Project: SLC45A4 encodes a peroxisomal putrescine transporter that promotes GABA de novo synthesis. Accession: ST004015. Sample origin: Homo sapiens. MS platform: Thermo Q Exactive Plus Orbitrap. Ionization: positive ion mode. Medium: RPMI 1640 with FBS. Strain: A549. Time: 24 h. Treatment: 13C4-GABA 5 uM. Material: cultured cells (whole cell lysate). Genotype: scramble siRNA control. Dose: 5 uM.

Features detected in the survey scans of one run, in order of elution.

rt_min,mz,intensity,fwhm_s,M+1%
2.08,183.078,5.0e4,10,-
2.08,287.220,4.4e4,34,-
2.09,793.555,7.2e4,4,-
2.09,306.263,6.6e4,17,-
2.09,182.117,5.5e4,17,-
2.09,161.110,5.1e4,41,-
2.09,326.377,2.1e5,4,-
2.09,391.777,1.2e5,6,-
2.09,764.521,1.2e5,4,-
2.09,399.250,1.0e5,21,-
2.09,554.287,9.7e4,3,-
2.09,778.571,9.5e4,4,-
2.09,343.295,9.4e4,5,-
2.09,360.362,9.3e4,3,-
2.09,480.308,9.0e4,4,-
2.09,298.346,8.6e4,4,-
2.10,692.521,2.7e5,4,42
2.10,524.334,2.5e5,4,27
2.10,690.541,2.4e5,4,54
2.10,482.324,1.1e5,4,-
2.10,144.174,1.1e5,3,-
2.10,258.279,7.9e4,3,-
2.10,820.617,7.8e4,4,-
2.10,878.571,7.3e4,4,-
2.10,742.572,2.9e5,5,50
2.10,300.289,2.6e5,5,-
2.10,312.362,2.5e5,3,27
2.10,508.303,2.3e5,3,30
2.10,690.505,2.2e5,5,50
2.10,838.628,1.9e5,4,45
2.10,800.614,1.8e5,4,55
2.10,156.138,1.8e5,9,-
2.10,482.360,1.7e5,4,-
2.10,284.330,1.7e5,3,-
2.10,244.263,1.6e5,4,-
2.10,796.581,1.6e5,5,47
2.10,438.297,1.5e5,3,-
2.10,717.589,1.4e5,4,-
2.10,707.136,1.4e5,3,70
2.10,186.221,1.4e5,3,-
2.10,387.394,1.3e5,5,-
2.10,798.597,1.2e5,5,58
2.10,880.589,1.2e5,5,-
2.10,876.559,1.2e5,4,57
2.10,160.042,1.1e5,4,-
2.10,740.555,1.1e5,5,-
2.10,309.126,9.2e4,5,-
2.10,702.504,9.2e4,4,-
2.10,304.285,9.1e4,6,-
2.10,508.375,9.0e4,4,-
2.10,432.279,9.0e4,5,-
2.10,714.541,8.8e4,4,-
2.10,860.613,8.8e4,5,-
2.10,214.252,8.6e4,4,-
2.10,693.121,8.6e4,2,-
2.10,256.299,8.0e4,4,-
2.10,434.339,7.8e4,3,-
2.10,494.360,7.7e4,3,-
2.10,522.318,7.3e4,3,-
2.10,830.565,6.8e4,5,-
2.10,809.649,6.3e4,3,-
2.10,242.284,5.9e4,3,-
2.10,714.505,5.9e4,3,-
2.10,273.189,5.9e4,18,-
2.10,664.526,5.5e4,3,-
2.10,237.196,5.5e4,6,-
2.10,558.319,5.2e4,3,-
2.10,229.235,4.8e4,3,-
2.11,524.370,2.7e5,4,37
2.11,152.107,2.4e5,4,-
2.11,700.526,1.9e5,4,47
2.11,674.509,1.6e5,4,-
2.11,550.349,1.6e5,4,-
2.11,729.589,1.6e5,4,-
2.11,335.346,1.4e5,4,-
2.11,476.306,1.0e5,4,-
2.11,494.323,9.4e4,3,-
2.11,385.753,9.1e4,7,-
2.11,572.334,8.7e4,4,-
2.11,778.536,7.1e4,4,-
2.11,86.060,7.1e4,8,-
2.11,888.564,6.7e4,2,-
2.11,688.490,6.3e4,3,-
2.11,822.597,5.9e4,2,-
2.11,742.535,2.7e5,5,50
2.11,796.618,2.5e5,5,46
2.11,627.533,2.5e5,4,44
2.11,335.105,2.1e5,4,-
2.11,415.425,2.0e5,4,-
2.11,212.149,1.9e5,8,-
2.11,345.328,1.9e5,3,61
2.11,794.565,1.9e5,4,44
2.11,728.556,1.6e5,4,-
2.11,300.201,1.4e5,5,-
2.11,813.546,1.4e5,5,71
2.11,722.509,1.4e5,4,54
2.11,388.253,1.3e5,4,-
2.11,158.190,1.2e5,3,-
2.11,650.438,1.1e5,4,-
2.11,776.553,1.0e5,5,-
2.11,480.344,9.3e4,4,-
2.11,862.629,9.0e4,4,68
2.11,466.328,8.9e4,3,-
2.11,184.073,8.7e4,4,-
2.11,132.105,8.6e4,3,-
2.11,412.777,8.3e4,6,-
2.11,854.570,8.2e4,4,-
2.11,780.587,8.0e4,5,-
2.11,688.526,7.8e4,3,-
2.11,864.645,7.7e4,4,-
2.11,157.097,6.8e4,6,-
2.11,676.489,5.6e4,3,-
2.12,755.538,2.9e5,6,-
2.12,256.175,2.3e5,5,-
2.12,702.539,2.1e5,5,-
2.12,230.247,1.9e5,4,-
2.12,401.409,1.6e5,4,-
2.12,804.550,1.4e5,6,48
2.12,738.540,1.1e5,5,-
2.12,727.542,1.0e5,4,-
2.12,844.650,1.0e5,6,-
2.12,838.556,8.9e4,4,-
2.12,738.505,8.1e4,5,-
2.12,302.305,6.7e4,4,-
2.12,352.132,6.5e4,3,-
2.12,112.112,6.2e4,23,-
2.12,577.518,6.0e4,3,-
2.12,175.090,5.9e4,306,-
2.12,881.591,5.6e4,3,-
2.12,930.602,5.2e4,3,-
2.12,239.148,1.8e5,5,-
2.12,785.647,1.6e5,4,-
2.12,344.227,1.4e5,5,-
2.12,789.547,1.2e5,5,-
2.12,836.544,8.8e4,5,-
2.12,799.667,8.6e4,4,-
2.12,334.338,8.5e4,4,-
2.12,822.634,8.3e4,4,-
2.12,454.292,6.1e4,2,-
2.12,731.573,5.5e4,3,-
2.13,812.542,2.5e5,5,-
2.13,887.561,9.4e4,4,-
2.13,840.575,8.3e4,2,-
2.13,97.076,6.6e4,2,-
2.13,124.059,4.9e4,3,-
2.13,818.636,2.9e5,6,53
2.13,526.313,7.8e4,4,-
2.13,791.610,7.4e4,6,-
2.13,304.248,5.5e4,264,-
2.14,218.015,2.4e5,8,-
2.14,299.109,7.5e4,62,-
2.14,746.509,5.9e4,2,-
2.14,368.264,5.5e4,11,-
2.14,909.543,5.2e4,4,-
2.14,128.107,4.6e4,72,-
2.15,725.556,2.5e5,6,33
2.15,80.021,2.2e5,9,-
2.15,399.769,1.9e5,8,47
2.15,174.149,1.2e5,62,-
2.15,120.048,1.1e5,7,-
2.15,858.550,5.4e4,3,-
2.16,244.190,2.1e5,9,-
2.16,176.989,6.1e4,8,-
2.17,289.248,7.2e4,5,-
2.17,392.347,3.6e4,5,-
2.18,167.169,8.0e4,17,-
2.18,159.185,3.4e4,3,-
2.18,181.133,3.3e4,8,-
2.19,173.078,1.9e5,62,-
2.19,252.159,5.3e4,4,-
2.19,223.058,1.0e5,64,-
2.19,146.019,5.7e4,15,-
2.20,114.128,8.0e4,61,-
2.20,302.243,4.9e4,7,-
2.20,168.154,4.2e4,3,-
2.21,203.223,1.9e5,14,-
2.21,344.984,9.6e4,24,-
2.21,239.977,7.0e4,40,-
2.21,101.108,6.1e4,27,-
2.21,478.323,4.1e4,3,-
2.21,133.086,3.5e4,17,-
2.21,125.107,8.4e4,7,-
2.21,145.133,3.5e4,176,-
2.22,211.012,9.7e4,14,-
2.22,569.935,1.6e5,1,-
2.22,535.882,1.3e5,1,-
2.22,187.191,7.9e4,18,-
2.22,129.139,5.4e4,32,-
2.22,240.975,4.2e4,56,-
2.22,243.083,3.2e4,4,-
2.23,130.086,8.1e4,26,-
2.23,105.043,3.9e4,42,-
2.23,419.274,1.8e5,60,-
2.23,115.117,6.1e4,13,-
2.23,144.138,3.8e4,4,-
2.24,431.383,1.2e5,60,-
2.24,365.135,6.7e4,61,-
2.24,384.207,6.3e4,53,-
2.24,215.157,3.1e4,2,-
2.25,128.953,1.5e5,26,-
2.25,149.013,5.1e4,55,-
2.26,302.973,5.8e4,31,-
2.26,102.034,4.2e4,53,-
2.26,445.383,3.6e4,50,-
2.26,247.166,1.6e5,99,-
2.27,408.308,5.5e4,59,-
2.27,273.253,4.2e4,58,-
2.27,239.088,4.0e4,53,-
2.28,129.094,1.5e5,6,-
2.28,147.168,7.0e4,37,-
2.28,158.165,5.9e4,51,-
2.28,444.379,1.3e5,59,-
2.29,188.128,2.8e5,8,10
2.29,183.032,5.9e4,61,-
2.29,181.982,4.4e4,41,-
2.29,401.206,5.2e4,60,-
2.29,225.997,5.0e4,41,-
2.29,378.959,3.6e4,37,-
2.31,188.175,7.2e4,48,-
2.31,232.169,4.9e4,202,-
2.31,241.972,3.2e4,5,-
2.31,165.001,3.8e4,56,-
2.32,206.027,2.3e5,59,-
2.32,201.026,1.4e5,62,-
2.32,162.969,4.0e4,56,-
2.32,287.220,3.1e4,221,-
2.33,278.955,4.1e4,55,-
2.33,230.175,3.3e4,13,-
2.35,242.052,1.0e5,61,-
2.35,619.881,4.5e4,4,-
2.35,579.907,3.8e4,4,-
2.35,556.909,3.7e4,5,-
2.35,356.989,3.2e4,9,-
2.36,175.001,1.2e5,62,-
2.36,404.992,4.2e4,39,-
2.36,141.983,4.0e4,58,-
2.36,189.018,3.8e4,59,-
2.36,240.999,3.6e4,43,-
2.36,139.018,6.7e4,63,-
2.37,420.970,1.2e5,46,-
2.37,182.009,3.1e4,4,-
2.37,347.958,3.1e4,22,-
2.38,279.101,5.7e4,264,-
2.38,420.278,4.7e4,57,-
2.39,97.076,1.2e5,10,-
2.39,389.214,4.9e4,59,-
2.39,215.157,3.1e4,41,-
2.40,379.993,1.2e5,57,-
2.40,176.996,5.1e4,58,-
2.40,208.024,3.8e4,55,-
2.41,247.003,1.5e5,56,-
2.41,162.907,3.6e4,51,-
2.42,280.979,3.2e4,42,-
2.42,265.955,1.3e5,54,-
2.42,158.996,1.0e5,62,-
2.42,202.000,5.1e4,60,-
2.42,158.972,5.1e4,61,-
2.42,286.248,3.1e4,37,-
2.43,202.180,1.2e5,16,-
2.43,90.055,3.3e4,27,-
2.44,329.243,4.4e4,59,-
2.44,204.016,6.0e4,60,-
2.44,341.941,5.1e4,52,-
2.46,339.970,3.3e4,34,-
2.47,237.978,3.4e4,42,-
2.49,364.016,6.5e4,56,-
2.49,152.070,3.3e4,5,-
2.49,157.083,5.5e4,59,-
2.49,423.944,3.4e4,46,-
2.50,218.033,2.1e5,65,-
2.50,130.123,3.4e4,30,-
2.50,198.989,1.6e5,58,-
2.51,107.967,1.1e5,55,-
2.51,322.005,3.7e4,53,-
2.52,578.904,2.9e5,3,22
2.52,552.909,2.9e5,4,15
2.52,569.936,1.5e5,5,-
2.52,535.882,1.2e5,3,-
2.52,576.909,6.1e4,2,-
2.52,256.014,6.0e4,12,-
2.52,619.881,5.8e4,6,-
2.53,322.989,7.8e4,56,-
2.53,200.033,1.2e5,14,-
2.55,184.056,3.6e4,13,-
2.56,358.200,3.1e4,44,-
2.58,159.015,4.3e4,60,-
2.59,296.956,4.3e4,52,-
2.59,256.964,7.6e4,59,-
2.61,337.983,3.1e4,42,-
2.62,124.024,2.1e5,65,-
2.62,337.104,7.3e4,59,-
2.62,112.979,5.9e4,60,-
2.62,292.284,3.8e4,59,-
2.63,315.963,3.8e4,52,-
2.64,224.979,1.6e5,55,-
2.64,177.007,5.1e4,58,-
2.65,280.953,7.9e4,57,-
2.65,225.196,3.4e4,57,-
2.66,89.108,4.4e4,57,-
2.66,141.998,4.0e4,61,-
2.66,260.185,3.2e4,8,-
2.67,243.083,3.2e4,49,-
2.69,340.996,8.6e4,56,-
2.69,382.968,6.0e4,52,-
2.69,336.310,5.1e4,62,-
2.69,262.164,3.5e4,58,-
2.69,245.042,3.3e4,53,-
2.70,168.065,1.8e5,9,-
2.72,233.078,7.0e4,60,-
2.72,496.956,5.3e4,53,-
2.72,137.059,3.1e4,7,-
2.72,150.055,5.8e4,9,-
2.72,440.002,3.6e4,48,-
2.73,455.979,4.5e4,53,-
2.73,254.996,3.9e4,51,-
2.73,309.282,3.1e4,21,-
2.75,260.044,5.2e4,59,-
2.75,619.881,3.7e4,5,-
2.76,339.017,2.4e5,61,-
2.76,167.055,4.5e4,61,-
2.78,167.964,4.7e4,58,-
2.79,157.133,3.4e4,45,-
2.80,279.919,5.2e4,50,-
2.81,205.998,4.1e4,57,-
2.83,158.117,3.2e4,40,-
2.84,282.013,8.7e4,60,-
2.84,249.999,6.0e4,13,-
2.84,301.212,4.5e4,195,-
2.84,168.052,4.1e4,60,-
2.86,268.103,6.1e4,8,-
2.87,202.056,5.7e4,58,-
2.88,296.242,4.5e4,58,-
2.88,126.022,3.8e4,60,-
2.91,340.021,3.1e4,37,-
2.91,207.992,4.8e4,60,-
2.91,213.970,4.6e4,52,-
2.92,196.154,2.1e5,60,-
2.92,282.932,3.8e4,42,-
2.92,323.039,1.0e5,64,-
2.94,137.046,2.0e5,7,-
2.95,342.975,3.4e4,44,-
2.95,159.028,3.5e4,5,-
2.96,238.943,4.2e4,44,-
2.96,182.103,3.1e4,5,-
2.97,367.237,3.8e4,62,-
2.99,197.992,3.7e4,34,-
2.99,227.069,3.4e4,53,-
3.01,116.107,1.3e5,11,-
3.02,255.980,1.3e5,55,-
3.02,225.072,1.9e5,62,-
3.02,142.035,1.2e5,63,-
3.02,142.976,3.7e4,36,-
3.03,225.029,1.9e5,53,-
3.03,184.045,2.2e5,61,-
3.03,281.029,9.0e4,48,-
3.03,168.025,4.5e4,42,-
3.03,341.991,4.4e4,50,-
3.04,299.970,9.7e4,55,-
3.04,239.018,8.7e4,51,-
3.04,325.019,3.6e4,45,-
3.04,193.002,3.2e4,36,-
3.05,240.002,4.4e4,51,-
3.05,125.025,3.4e4,50,-
3.06,116.986,3.6e4,57,-
3.07,297.006,8.8e4,56,-
3.07,202.013,3.5e4,42,-
3.08,186.043,3.7e4,60,-
3.09,208.075,3.5e4,57,-
3.10,238.937,5.0e4,3,-
3.11,272.962,3.8e4,2,-
3.11,314.922,3.3e4,2,-
3.11,355.949,3.1e4,2,-
3.11,256.984,4.8e4,3,-
3.11,156.934,3.5e4,4,-
3.12,197.960,2.2e5,4,-
3.13,199.957,7.0e4,5,-
3.13,331.905,4.9e4,3,-
3.13,297.935,3.7e4,4,-
3.13,333.901,3.2e4,3,-
3.13,298.995,1.0e5,5,-
3.13,238.987,5.4e4,4,-
3.13,192.845,5.1e4,4,-
3.13,235.868,3.2e4,4,-
3.14,214.942,2.5e5,5,-
3.14,216.939,1.6e5,5,-
3.14,175.913,1.5e5,5,-
3.14,233.871,9.3e4,4,-
3.14,231.874,9.2e4,4,-
3.14,436.341,8.7e4,61,-
3.14,273.946,7.1e4,4,-
3.14,316.970,5.8e4,4,-
3.14,307.860,5.2e4,3,-
3.14,190.848,5.1e4,4,-
3.14,102.034,4.3e4,23,-
3.14,309.857,4.0e4,3,-
3.14,153.090,3.5e4,8,-
3.15,173.916,2.4e5,5,-
3.15,314.972,1.9e5,4,-
3.15,326.839,6.7e4,3,-
3.15,266.884,6.2e4,4,-
